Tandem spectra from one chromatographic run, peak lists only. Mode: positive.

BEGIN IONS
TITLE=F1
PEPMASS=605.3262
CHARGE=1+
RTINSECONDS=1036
187.102 12
189.065 56
260.140 19
271.962 21
296.968 100
300.192 13
314.017 15
314.986 92
315.675 7
329.998 15
341.188 4
342.014 26
342.330 6
343.017 23
343.265 6
457.026 14
471.054 5
END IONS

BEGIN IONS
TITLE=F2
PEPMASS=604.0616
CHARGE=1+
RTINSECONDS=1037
214.947 15
242.956 11
270.962 29
271.955 19
272.022 15
285.983 11
301.971 11
304.958 10
313.954 19
314.005 87
314.777 9
314.981 15
317.007 10
341.992 100
411.080 11
453.063 13
471.041 9
486.056 16
503.018 21
503.600 10
504.038 8
547.057 28
END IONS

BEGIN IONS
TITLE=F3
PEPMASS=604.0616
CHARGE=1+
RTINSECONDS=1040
242.948 6
265.994 6
269.997 6
271.964 33
286.956 7
296.961 10
298.980 26
314.009 100
316.996 48
341.995 45
343.117 8
410.978 17
438.027 7
457.026 10
471.056 24
486.173 7
503.025 25
517.030 23
531.024 16
547.055 23
547.549 6
548.808 7
END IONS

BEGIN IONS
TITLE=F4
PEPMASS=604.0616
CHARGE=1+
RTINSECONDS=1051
230.002 20
270.976 21
271.966 25
286.961 44
301.952 25
313.993 72
315.035 18
315.362 14
330.002 54
332.010 14
341.999 100
442.015 13
457.038 80
458.130 28
470.028 13
483.302 15
486.986 45
489.001 28
498.984 17
517.066 75
518.032 21
547.069 13
END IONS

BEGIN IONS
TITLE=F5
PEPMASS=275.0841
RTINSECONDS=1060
130.069 9
181.105 7
214.032 32
215.032 11
216.067 26
243.057 100
END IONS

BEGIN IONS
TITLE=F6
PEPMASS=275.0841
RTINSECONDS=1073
169.061 57
181.063 73
184.075 50
209.078 47
216.035 22
243.052 100
243.265 9
244.051 22
258.068 32
END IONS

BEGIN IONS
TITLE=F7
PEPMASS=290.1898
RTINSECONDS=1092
84.083 33
102.086 6
141.934 52
217.038 50
231.038 12
232.058 16
244.064 100
END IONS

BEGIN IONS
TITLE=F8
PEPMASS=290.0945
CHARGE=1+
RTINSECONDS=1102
99.038 13
102.090 11
145.048 34
202.109 7
207.044 6
244.048 100
END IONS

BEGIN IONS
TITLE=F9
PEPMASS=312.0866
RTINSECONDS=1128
126.865 100
126.940 5
152.998 17
184.987 9
217.120 16
253.036 6
END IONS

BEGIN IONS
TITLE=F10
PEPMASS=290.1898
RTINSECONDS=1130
77.036 17
102.089 23
145.053 19
201.039 5
202.114 14
216.032 18
216.955 6
231.056 100
244.054 50
END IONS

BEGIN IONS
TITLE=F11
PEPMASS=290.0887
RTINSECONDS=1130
102.090 9
187.093 24
196.200 5
216.035 100
231.055 55
244.056 22
258.069 15
271.152 26
END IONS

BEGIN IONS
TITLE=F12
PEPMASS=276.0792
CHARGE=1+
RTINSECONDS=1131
184.069 13
186.019 12
210.063 11
215.049 16
216.042 15
243.040 39
244.049 100
258.053 40
END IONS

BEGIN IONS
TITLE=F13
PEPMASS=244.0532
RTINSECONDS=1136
55.051 11
103.055 5
229.028 10
244.054 100
END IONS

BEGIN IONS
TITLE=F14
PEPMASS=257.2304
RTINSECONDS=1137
55.057 20
84.081 14
97.098 66
107.082 14
123.121 41
125.005 6
203.174 100
223.171 4
240.199 4
END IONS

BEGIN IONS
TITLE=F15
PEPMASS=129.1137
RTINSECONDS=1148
55.053 31
55.948 70
88.077 100
101.058 40
END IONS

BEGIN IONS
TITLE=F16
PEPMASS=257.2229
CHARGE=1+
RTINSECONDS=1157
57.068 13
67.052 100
69.068 36
69.096 6
97.062 6
99.080 9
111.122 8
177.172 6
194.191 67
222.178 24
240.190 20
END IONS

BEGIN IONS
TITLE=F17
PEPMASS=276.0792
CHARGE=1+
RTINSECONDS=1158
156.072 17
171.089 32
181.058 35
212.072 12
215.044 8
216.041 49
243.044 28
244.055 82
258.068 100
END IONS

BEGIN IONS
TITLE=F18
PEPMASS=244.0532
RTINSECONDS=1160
84.078 40
125.089 6
180.143 10
229.026 27
244.052 100
END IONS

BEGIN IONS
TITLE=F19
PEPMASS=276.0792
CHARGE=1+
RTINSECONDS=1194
185.068 63
187.029 15
210.067 41
212.091 10
215.044 13
216.034 32
217.043 4
233.265 13
241.901 5
243.040 4
244.047 50
276.075 100
END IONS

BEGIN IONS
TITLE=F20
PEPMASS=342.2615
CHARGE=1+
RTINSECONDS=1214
159.065 100
191.469 9
210.220 29
342.262 58
END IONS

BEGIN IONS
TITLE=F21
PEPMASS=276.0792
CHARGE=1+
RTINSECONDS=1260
181.073 4
182.067 26
187.030 10
212.076 5
216.931 13
244.049 100
258.072 76
END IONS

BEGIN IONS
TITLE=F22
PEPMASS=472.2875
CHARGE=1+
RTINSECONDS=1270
70.010 5
81.067 45
84.078 18
123.115 30
144.057 12
159.063 37
216.121 100
223.151 16
258.170 56
370.227 6
449.329 19
END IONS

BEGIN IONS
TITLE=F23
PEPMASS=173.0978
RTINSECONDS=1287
67.055 100
118.023 4
138.974 5
154.073 5
END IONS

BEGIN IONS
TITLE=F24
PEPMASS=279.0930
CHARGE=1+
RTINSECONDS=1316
81.074 100
129.071 48
201.038 48
202.034 52
202.100 22
247.038 50
END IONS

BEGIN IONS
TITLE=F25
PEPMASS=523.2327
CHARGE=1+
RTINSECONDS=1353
118.920 6
250.174 14
281.012 23
296.040 19
365.984 100
END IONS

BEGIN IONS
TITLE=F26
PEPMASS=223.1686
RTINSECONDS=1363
93.035 78
105.066 7
114.017 16
149.021 100
161.137 35
207.095 20
END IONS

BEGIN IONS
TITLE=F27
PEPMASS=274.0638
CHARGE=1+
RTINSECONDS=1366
155.062 4
181.065 7
210.063 23
232.079 9
242.037 100
259.038 41
END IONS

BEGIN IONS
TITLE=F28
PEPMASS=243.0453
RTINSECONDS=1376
79.054 9
96.087 7
107.083 14
109.101 6
135.114 29
155.048 22
182.080 21
182.122 5
188.037 53
197.058 10
210.066 100
224.166 4
END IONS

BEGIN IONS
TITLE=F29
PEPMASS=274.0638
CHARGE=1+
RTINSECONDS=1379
181.056 13
181.213 6
200.021 8
200.051 8
210.059 27
211.077 9
213.041 5
241.003 12
242.033 100
242.299 8
246.142 6
259.040 13
END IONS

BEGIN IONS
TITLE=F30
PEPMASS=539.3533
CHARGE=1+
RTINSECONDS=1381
171.891 22
276.033 15
281.167 100
END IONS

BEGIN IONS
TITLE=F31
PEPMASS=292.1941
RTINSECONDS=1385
84.081 22
102.092 20
111.874 15
143.091 100
146.045 5
155.139 11
216.117 9
242.028 10
246.048 8
END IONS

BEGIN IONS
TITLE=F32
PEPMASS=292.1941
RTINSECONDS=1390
55.014 33
67.054 11
79.053 35
93.029 19
102.093 38
123.116 18
202.102 22
253.141 19
260.042 100
END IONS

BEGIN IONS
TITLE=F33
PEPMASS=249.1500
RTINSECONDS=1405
161.102 12
166.910 34
184.849 15
217.117 100
END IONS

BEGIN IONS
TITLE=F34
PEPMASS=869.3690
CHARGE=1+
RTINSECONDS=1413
155.104 21
211.203 13
237.728 35
285.240 100
285.854 7
286.121 7
287.125 7
589.447 5
680.943 6
END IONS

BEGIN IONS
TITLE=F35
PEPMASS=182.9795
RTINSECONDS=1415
78.952 24
96.939 24
97.966 100
105.034 13
137.964 64
END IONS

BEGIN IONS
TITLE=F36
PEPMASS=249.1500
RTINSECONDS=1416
57.069 18
131.084 21
160.122 43
162.073 100
184.089 25
217.109 33
246.989 14
END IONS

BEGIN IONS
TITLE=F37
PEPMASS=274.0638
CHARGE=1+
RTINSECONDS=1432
105.044 11
123.119 10
142.045 7
145.078 7
156.072 6
172.060 5
184.066 9
185.069 12
201.033 15
202.015 34
214.040 7
217.045 20
224.083 6
226.046 7
228.030 8
229.032 13
230.034 11
242.033 8
243.058 100
244.041 7
274.067 31
END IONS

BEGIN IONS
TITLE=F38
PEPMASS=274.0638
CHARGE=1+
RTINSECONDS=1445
79.039 25
88.017 22
104.051 7
155.054 20
156.059 20
187.036 20
217.027 16
228.920 30
229.029 11
230.032 12
242.033 73
243.052 100
244.054 29
244.110 5
244.254 14
257.057 5
258.176 4
END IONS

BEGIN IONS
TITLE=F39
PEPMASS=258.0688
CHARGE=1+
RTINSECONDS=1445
61.010 6
96.089 10
198.056 7
209.068 8
210.060 20
212.131 6
215.046 11
243.044 78
258.068 100
END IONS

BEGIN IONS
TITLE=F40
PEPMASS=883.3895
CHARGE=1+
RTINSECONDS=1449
59.046 5
81.067 22
95.087 25
111.114 33
117.089 33
155.006 16
299.254 100
300.267 32
END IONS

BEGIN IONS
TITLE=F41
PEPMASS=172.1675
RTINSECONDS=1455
93.063 100
129.093 28
172.166 62
END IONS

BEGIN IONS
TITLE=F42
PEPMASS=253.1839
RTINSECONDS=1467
93.067 100
121.097 21
135.112 48
141.130 16
145.049 34
175.145 88
177.111 19
177.149 7
179.106 9
END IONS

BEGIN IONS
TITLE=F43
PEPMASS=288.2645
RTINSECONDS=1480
74.061 44
102.097 63
242.248 100
243.200 4
END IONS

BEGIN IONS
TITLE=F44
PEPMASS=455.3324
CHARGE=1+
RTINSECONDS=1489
110.555 5
197.603 5
239.160 100
END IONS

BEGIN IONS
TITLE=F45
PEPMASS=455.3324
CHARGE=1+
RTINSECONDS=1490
111.042 27
205.602 4
239.158 32
299.199 100
END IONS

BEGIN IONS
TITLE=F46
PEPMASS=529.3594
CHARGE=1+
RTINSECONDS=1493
57.071 32
82.069 14
84.041 16
95.081 11
111.078 5
128.070 37
165.100 12
166.217 11
173.083 7
193.095 100
211.114 78
221.085 22
221.126 7
239.090 45
257.116 45
278.236 7
313.182 17
321.239 14
END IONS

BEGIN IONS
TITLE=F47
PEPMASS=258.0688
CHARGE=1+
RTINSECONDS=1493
55.053 53
57.074 8
123.076 15
182.077 33
198.064 18
200.030 10
210.062 65
215.045 32
243.036 12
258.071 100
END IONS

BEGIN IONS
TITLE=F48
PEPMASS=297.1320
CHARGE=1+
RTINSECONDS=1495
99.040 16
107.088 16
133.061 100
249.306 4
END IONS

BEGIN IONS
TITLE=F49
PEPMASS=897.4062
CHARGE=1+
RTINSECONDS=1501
57.068 6
75.043 13
81.032 15
98.984 100
109.028 18
109.102 5
145.047 8
163.058 17
173.019 24
261.036 19
335.068 8
END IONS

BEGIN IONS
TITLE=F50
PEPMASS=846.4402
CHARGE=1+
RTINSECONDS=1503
69.033 13
71.047 6
81.033 6
91.051 8
103.036 5
107.084 8
119.086 100
133.062 10
135.081 59
END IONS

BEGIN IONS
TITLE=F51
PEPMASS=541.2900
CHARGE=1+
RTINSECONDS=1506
67.049 10
76.037 31
80.993 10
81.068 20
85.097 13
86.096 100
97.098 30
109.027 27
126.069 31
157.129 7
213.116 13
225.193 11
253.186 37
270.302 12
285.201 17
296.230 7
298.207 26
299.266 29
312.156 10
314.149 9
409.220 8
479.359 20
END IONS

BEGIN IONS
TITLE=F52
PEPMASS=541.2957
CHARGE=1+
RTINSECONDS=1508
83.080 12
86.094 100
102.095 6
107.936 6
155.008 10
157.130 19
185.124 32
211.146 42
215.115 6
243.111 10
253.190 11
298.208 23
313.199 5
328.203 27
328.261 8
380.079 5
412.294 4
441.258 13
523.119 8
END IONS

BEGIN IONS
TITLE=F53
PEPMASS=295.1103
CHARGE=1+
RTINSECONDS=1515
67.054 43
79.951 12
81.070 100
97.064 28
107.086 35
119.088 37
121.096 33
123.084 20
139.018 12
145.095 13
147.076 20
151.020 10
159.074 13
165.040 21
174.200 17
179.103 27
193.118 10
210.967 38
211.028 50
213.058 66
249.173 13
254.077 48
END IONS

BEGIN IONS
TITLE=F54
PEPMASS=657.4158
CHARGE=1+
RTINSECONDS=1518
82.062 60
84.050 17
128.071 72
139.061 5
173.092 100
183.077 13
185.088 43
191.093 12
193.086 7
195.108 31
211.103 23
240.219 10
248.117 24
252.306 6
257.107 29
302.133 8
358.160 6
486.511 8
568.343 8
END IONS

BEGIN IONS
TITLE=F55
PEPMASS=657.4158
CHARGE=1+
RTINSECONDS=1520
109.076 54
122.054 20
128.066 94
173.092 52
176.070 36
185.088 100
193.098 33
193.128 39
194.071 17
211.103 43
218.107 39
230.110 19
237.130 98
239.090 36
248.121 31
285.109 87
296.118 55
314.293 14
359.153 81
403.218 17
568.368 54
586.361 19
END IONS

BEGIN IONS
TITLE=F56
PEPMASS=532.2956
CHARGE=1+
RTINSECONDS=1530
83.050 4
91.055 5
119.085 100
120.088 19
133.064 14
134.068 4
135.080 4
END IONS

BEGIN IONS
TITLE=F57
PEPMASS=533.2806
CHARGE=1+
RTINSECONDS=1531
69.033 8
83.051 6
91.052 6
107.084 4
119.085 100
120.089 69
121.092 8
129.061 6
133.063 19
135.080 5
136.083 7
END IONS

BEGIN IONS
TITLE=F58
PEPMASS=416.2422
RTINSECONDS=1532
69.032 5
91.055 9
107.087 23
119.085 100
120.089 21
135.078 15
136.083 6
END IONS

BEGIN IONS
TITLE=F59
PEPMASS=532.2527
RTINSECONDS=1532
91.055 4
119.086 100
120.088 16
133.065 14
END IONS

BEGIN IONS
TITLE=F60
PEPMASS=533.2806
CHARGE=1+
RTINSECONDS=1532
81.034 5
119.085 100
120.088 45
133.063 13
134.066 8
135.079 6
END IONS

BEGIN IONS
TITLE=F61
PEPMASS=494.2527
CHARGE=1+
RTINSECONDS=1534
53.039 6
55.057 8
80.050 100
107.083 11
119.085 30
135.076 11
END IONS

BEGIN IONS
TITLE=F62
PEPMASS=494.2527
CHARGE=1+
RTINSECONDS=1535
67.048 8
80.051 100
107.084 12
111.040 4
119.085 32
END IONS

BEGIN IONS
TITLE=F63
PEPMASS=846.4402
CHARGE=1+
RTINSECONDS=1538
69.036 17
119.086 100
135.080 19
END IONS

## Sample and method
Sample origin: Streptomyces sp.
Acquired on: 6530A Q-TOF LC/MS
Study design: Extracts of environmental Streptomyces and Nocardia actinobacterial isolates from Mexico were profiled by LC-MS/MS for natural products discovery. The design is a survey of isolates without treatment groups.
Latitude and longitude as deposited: 26.59 N, 102.03 W
Dataset: Mexican Actinobacterial Isolates
Accession: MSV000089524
